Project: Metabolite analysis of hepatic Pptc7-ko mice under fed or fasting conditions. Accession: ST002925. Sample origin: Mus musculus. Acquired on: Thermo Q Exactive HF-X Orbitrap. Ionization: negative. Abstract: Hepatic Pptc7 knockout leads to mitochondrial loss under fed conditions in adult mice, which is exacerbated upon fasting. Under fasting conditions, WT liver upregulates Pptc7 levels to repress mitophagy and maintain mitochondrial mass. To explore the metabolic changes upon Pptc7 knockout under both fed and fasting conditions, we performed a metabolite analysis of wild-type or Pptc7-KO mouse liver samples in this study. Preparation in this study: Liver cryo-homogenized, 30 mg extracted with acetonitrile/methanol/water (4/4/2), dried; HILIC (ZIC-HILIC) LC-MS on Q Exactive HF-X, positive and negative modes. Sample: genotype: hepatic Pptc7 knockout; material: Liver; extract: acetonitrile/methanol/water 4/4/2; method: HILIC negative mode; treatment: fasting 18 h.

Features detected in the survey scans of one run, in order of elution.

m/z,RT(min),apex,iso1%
146.8497,1.25,6.3e5,-
767.5426,1.26,1.9e6,-
211.0211,1.26,1.4e6,-
206.9592,1.26,8.4e5,-
242.0488,1.26,8.3e5,-
360.9252,1.26,7.0e5,-
126.9040,1.27,4.0e6,-
215.8371,1.27,9.8e5,-
203.8683,1.27,8.0e5,-
173.9489,1.29,5.5e5,-
95.9335,1.30,7.1e5,-
199.8900,1.30,6.5e5,-
208.8558,1.31,9.5e5,-
195.9349,1.31,9.2e5,-
210.8535,1.33,5.5e5,-
94.9796,1.34,2.5e6,-
434.8609,1.35,2.8e6,-
370.8684,1.36,2.0e6,27
293.8908,1.36,1.5e6,-
392.9050,1.36,9.0e5,-
112.9705,1.36,8.3e5,-
494.8279,1.36,5.9e5,-
766.5391,1.39,4.3e6,-
311.9013,1.39,2.0e6,-
596.2880,1.39,1.2e6,-
313.9307,1.39,7.9e5,-
194.0122,1.40,4.2e6,-
232.9613,1.40,3.0e6,-
136.9903,1.40,1.9e6,-
294.8878,1.40,1.2e6,-
594.2717,1.40,7.1e5,-
312.8983,1.42,1.4e6,-
294.0053,1.42,8.2e5,-
296.9796,1.42,8.0e5,-
79.9562,1.42,7.8e5,-
435.8607,1.42,7.3e5,-
142.9634,1.43,6.2e5,-
85.0033,1.45,1.6e6,-
80.9641,1.45,7.6e5,-
227.9966,1.45,5.1e5,-
235.9532,1.46,2.7e6,-
175.0175,1.46,9.7e5,-
85.0033,1.49,1.5e6,-
194.0486,1.50,7.6e5,-
264.0003,1.50,5.9e5,-
287.0882,1.51,6.5e5,-
150.0220,1.52,1.1e6,-
227.0668,1.53,2.1e6,-
580.2925,1.53,1.5e6,31
447.1340,1.53,1.3e6,19
200.9890,1.53,6.7e5,-
101.0234,1.54,2.5e6,-
181.9943,1.56,9.2e5,-
185.8891,1.56,8.9e5,-
187.8869,1.56,5.4e5,-
161.9127,1.60,3.6e6,-
290.0628,1.60,3.0e6,10
243.8990,1.60,9.5e5,-
502.8501,1.60,8.4e5,-
147.9620,1.60,7.8e5,-
221.8741,1.60,7.2e5,-
223.8719,1.60,5.5e5,-
231.9431,1.61,4.4e6,-
162.9390,1.61,3.8e6,-
212.9083,1.61,3.4e6,-
316.9207,1.61,2.9e6,-
583.2670,1.61,2.2e6,29
248.8933,1.61,2.0e6,-
401.8984,1.61,1.9e6,-
150.9200,1.61,1.6e6,-
124.9830,1.61,1.6e6,-
214.9065,1.61,1.5e6,-
417.8728,1.61,1.3e6,-
209.9484,1.61,1.3e6,13
176.9233,1.61,1.2e6,-
486.8761,1.61,1.0e6,-
599.2630,1.61,9.7e5,29
332.8948,1.61,9.6e5,-
134.8936,1.61,9.1e5,-
250.8914,1.61,8.1e5,-
152.9183,1.61,7.1e5,-
668.2446,1.61,6.6e5,29
159.9645,1.61,6.1e5,-
178.9215,1.61,6.1e5,-
510.2527,1.67,1.2e6,-
146.8497,1.67,8.8e5,-
119.9750,1.68,3.7e6,-
148.9056,1.68,8.6e5,-
232.9612,1.71,9.7e5,-
227.9967,1.71,6.7e5,-
225.9667,1.73,1.2e6,-
151.0061,1.73,1.0e6,-
208.0465,1.74,1.8e6,-
531.2999,1.74,1.1e6,32
216.9663,1.74,7.0e5,-
254.1007,1.77,5.2e5,-
99.0077,1.78,2.2e6,-
377.0909,1.78,1.6e6,-
172.0066,1.78,7.0e5,-
173.9490,1.78,6.0e5,-
